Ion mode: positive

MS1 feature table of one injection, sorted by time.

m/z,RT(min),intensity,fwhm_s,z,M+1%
133.036,1.26,1.9e1,3,-,-
544.034,1.27,3.2e1,3,-,-
325.097,1.28,2.3e1,4,-,-
102.059,1.28,1.5e1,5,-,-
134.045,1.29,1.7e1,6,-,-
514.085,1.30,8.5e1,4,-,-
141.957,1.30,2.5e1,7,-,-
123.047,1.30,2.5e1,5,-,-
425.990,1.30,2.1e1,6,-,-
338.082,1.30,1.9e1,3,-,-
514.094,1.31,7.1e1,3,-,-
152.057,1.32,7.2e1,4,-,-
219.089,1.32,6.4e1,2,-,-
101.030,1.32,2.2e1,4,-,-
136.065,1.33,6.8e1,5,-,-
115.041,1.33,3.8e1,10,-,-
189.040,1.33,3.1e1,6,-,-
124.042,1.34,5.5e1,3,-,-
393.959,1.35,4.7e1,4,-,-
129.019,1.36,7.1e1,11,-,-
215.010,1.36,2.0e1,4,-,-
147.074,1.38,2.7e1,4,-,-
158.963,1.40,2.1e1,4,-,-
127.040,1.40,1.6e1,6,-,-
113.968,1.40,1.5e1,8,-,-
123.050,1.42,5.3e1,8,-,-
484.988,1.44,1.5e1,5,-,-
134.041,1.45,2.2e1,8,-,-
104.060,1.45,3.4e1,3,-,-
189.035,1.47,3.1e1,11,-,-
147.075,1.47,2.3e1,4,-,-
227.007,1.48,6.6e1,5,-,-
433.931,1.48,1.9e1,4,-,-
463.949,1.48,1.9e1,5,-,-
125.026,1.49,8.1e1,4,-,-
141.016,1.49,7.8e1,4,-,-
405.960,1.49,5.5e1,5,-,-
243.987,1.49,3.3e1,3,-,-
425.994,1.49,1.7e1,3,-,-
449.945,1.50,8.2e1,4,-,-
143.033,1.50,7.6e1,3,-,-
215.013,1.51,5.8e1,5,-,-
247.120,1.51,4.9e1,3,-,-
419.008,1.51,1.8e1,5,-,-
407.003,1.51,5.0e1,5,-,-
175.021,1.51,4.7e1,5,-,-
442.951,1.51,4.1e1,4,-,-
391.965,1.51,3.3e1,5,-,-
435.951,1.51,1.9e1,4,-,-
588.013,1.51,1.7e1,7,-,-
874.842,1.51,1.5e1,4,-,-
147.029,1.52,6.5e1,4,-,-
189.122,1.52,4.7e1,2,-,-
431.905,1.52,1.9e1,4,-,-
440.953,1.53,8.1e1,5,-,-
130.051,1.53,6.5e1,16,-,-
287.961,1.53,2.6e1,5,-,-
201.951,1.54,3.0e1,8,-,-
175.108,1.54,2.4e1,6,-,-
116.074,1.54,1.8e1,2,-,-
348.052,1.55,3.5e1,6,-,-
390.994,1.55,1.9e1,4,-,-
229.147,1.56,7.3e1,6,-,-
277.019,1.56,5.6e1,5,-,-
256.127,1.57,3.1e1,3,-,-
169.012,1.58,2.8e1,3,-,-
188.092,1.59,1.9e1,4,-,-
228.958,1.60,3.6e1,8,-,-
113.968,1.62,2.7e1,6,-,-
524.162,1.62,1.9e1,6,-,-
256.123,1.65,3.8e1,5,-,-
128.954,1.65,2.0e1,17,-,-
121.067,1.65,1.9e1,8,-,-
158.963,1.66,3.3e1,6,-,-
166.057,1.66,3.0e1,5,-,-
166.060,1.69,3.1e1,3,-,-
348.060,1.70,1.5e1,3,-,-
170.080,1.71,1.7e1,7,-,-
130.971,1.73,2.3e1,15,-,-
141.961,1.73,5.0e1,19,-,-
139.008,1.75,2.0e1,5,-,-
158.960,1.76,3.6e1,9,-,-
348.051,1.77,3.6e1,4,-,-
166.055,1.78,4.3e1,4,-,-
121.069,1.79,3.4e1,6,-,-
121.064,1.80,3.5e1,4,-,-
515.081,1.80,2.2e1,4,-,-
696.027,1.81,6.9e1,3,-,-
538.090,1.82,4.8e1,4,-,-
130.968,1.83,2.7e1,3,-,-
113.038,1.84,7.3e1,4,-,-
219.130,1.84,2.6e1,3,-,-
217.947,1.85,3.0e1,7,-,-
415.992,1.85,2.2e1,3,-,-
119.053,1.86,6.3e1,4,-,-
524.156,1.86,5.2e1,5,-,-
275.005,1.86,4.5e1,5,-,-
159.028,1.86,2.7e1,3,-,-
615.112,1.88,6.9e1,3,-,-
666.033,1.88,4.7e1,4,-,-
